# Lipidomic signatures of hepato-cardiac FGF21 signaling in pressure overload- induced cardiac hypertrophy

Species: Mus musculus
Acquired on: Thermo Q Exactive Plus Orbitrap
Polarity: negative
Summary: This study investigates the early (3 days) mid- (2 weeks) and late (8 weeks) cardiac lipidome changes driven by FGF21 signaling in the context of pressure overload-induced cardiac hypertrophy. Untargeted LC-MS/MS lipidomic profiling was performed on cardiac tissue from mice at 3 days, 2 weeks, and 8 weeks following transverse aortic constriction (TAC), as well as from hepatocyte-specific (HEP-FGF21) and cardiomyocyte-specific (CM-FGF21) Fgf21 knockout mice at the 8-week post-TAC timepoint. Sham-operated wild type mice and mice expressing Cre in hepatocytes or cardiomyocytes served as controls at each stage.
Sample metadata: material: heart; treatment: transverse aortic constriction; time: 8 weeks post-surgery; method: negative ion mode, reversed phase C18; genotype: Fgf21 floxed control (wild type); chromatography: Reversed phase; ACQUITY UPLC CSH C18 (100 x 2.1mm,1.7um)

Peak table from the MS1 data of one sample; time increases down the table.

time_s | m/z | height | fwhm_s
1085 | 158.892 | 1.9e5 | 7
1085 | 453.018 | 6.9e4 | 105
1085 | 477.018 | 6.8e4 | 6
1086 | 169.007 | 6.6e4 | 81
1086 | 230.988 | 6.2e4 | 8
1087 | 859.589 | 2.1e5 | 131
1089 | 199.850 | 9.3e4 | 5
1091 | 208.848 | 1.7e5 | 45
1091 | 176.858 | 3.0e5 | 47
1091 | 204.989 | 1.0e5 | 172
1097 | 199.850 | 7.5e4 | 22
1099 | 483.046 | 6.0e4 | 41
1100 | 505.012 | 6.3e4 | 55
1101 | 158.892 | 1.8e5 | 13
1101 | 335.014 | 6.1e4 | 47
1101 | 230.988 | 6.0e4 | 9
1103 | 224.995 | 7.7e4 | 358
1103 | 295.138 | 6.5e4 | 34
1104 | 230.988 | 7.0e4 | 6
1106 | 162.838 | 6.1e4 | 98
1107 | 308.998 | 7.9e4 | 45
1107 | 445.032 | 6.8e4 | 185
1107 | 467.034 | 6.7e4 | 94
1107 | 539.035 | 6.2e4 | 66
1108 | 321.018 | 8.0e4 | 87
1108 | 625.050 | 6.9e4 | 111
1108 | 193.815 | 5.9e4 | 46
1109 | 230.987 | 6.9e4 | 14
1109 | 280.167 | 6.0e4 | 33
1110 | 353.005 | 7.1e4 | 78
1110 | 358.996 | 7.0e4 | 14
1110 | 183.009 | 6.4e4 | 11
1111 | 411.166 | 6.6e4 | 33
1112 | 515.015 | 7.4e4 | 355
1113 | 675.047 | 6.4e4 | 13
1113 | 220.109 | 6.1e4 | 24
1113 | 319.003 | 8.0e4 | 55
1114 | 421.012 | 7.7e4 | 31
1114 | 224.998 | 6.4e4 | 45
1115 | 411.095 | 7.2e4 | 84
1115 | 175.087 | 7.1e4 | 58
1115 | 461.044 | 6.4e4 | 11
1116 | 613.051 | 6.0e4 | 18
1116 | 230.988 | 7.4e4 | 20
1117 | 389.006 | 6.3e4 | 44
1117 | 254.006 | 6.3e4 | 51
1118 | 231.005 | 8.1e4 | 49
1118 | 645.328 | 7.6e4 | 42
1118 | 391.003 | 6.3e4 | 71
1119 | 174.076 | 6.1e4 | 49
1119 | 401.043 | 6.1e4 | 13
1120 | 381.232 | 1.0e5 | 47
1120 | 410.163 | 2.2e5 | 112
1120 | 158.892 | 1.6e5 | 13
1121 | 1044.858 | 1.0e5 | 42
1121 | 519.027 | 8.2e4 | 37
1121 | 301.012 | 7.0e4 | 12
1121 | 547.059 | 6.4e4 | 42
1121 | 457.032 | 6.3e4 | 11
1121 | 274.996 | 6.3e4 | 57
1121 | 655.061 | 6.2e4 | 94
1121 | 651.029 | 6.1e4 | 5
1122 | 298.157 | 3.9e5 | 81
1122 | 382.131 | 1.2e5 | 56
1122 | 327.192 | 1.1e5 | 51
1122 | 181.053 | 9.5e4 | 49
1122 | 385.031 | 6.7e4 | 30
1122 | 183.009 | 6.7e4 | 8
1122 | 657.057 | 6.6e4 | 17
1122 | 581.044 | 6.2e4 | 12
1122 | 471.009 | 6.0e4 | 22
1122 | 679.060 | 6.0e4 | 39
1122 | 424.178 | 1.3e5 | 61
1122 | 673.359 | 9.1e4 | 37
1122 | 433.012 | 7.6e4 | 41
1122 | 609.039 | 7.1e4 | 118
1122 | 569.024 | 6.8e4 | 40
1122 | 718.575 | 6.6e4 | 47
1122 | 309.154 | 6.5e4 | 57
1122 | 537.018 | 6.3e4 | 22
1122 | 441.253 | 6.2e4 | 32
1123 | 747.609 | 1.5e5 | 59
1124 | 266.152 | 1.1e5 | 81
1124 | 299.149 | 1.1e5 | 54
1124 | 323.169 | 7.1e4 | 114
1124 | 485.025 | 6.6e4 | 39
1124 | 591.048 | 6.4e4 | 98
1124 | 275.141 | 6.0e4 | 26
1125 | 387.027 | 1.0e5 | 38
1125 | 307.195 | 7.6e4 | 43
1126 | 183.009 | 6.1e4 | 6
1127 | 746.608 | 2.4e5 | 66
1127 | 397.227 | 1.3e5 | 46
1127 | 603.048 | 6.1e4 | 101
1127 | 155.864 | 5.9e4 | 124
1128 | 326.184 | 1.4e5 | 67
1128 | 425.110 | 8.6e4 | 62
1128 | 617.026 | 6.0e4 | 32
1128 | 309.175 | 2.9e5 | 74
1128 | 279.164 | 2.9e5 | 81
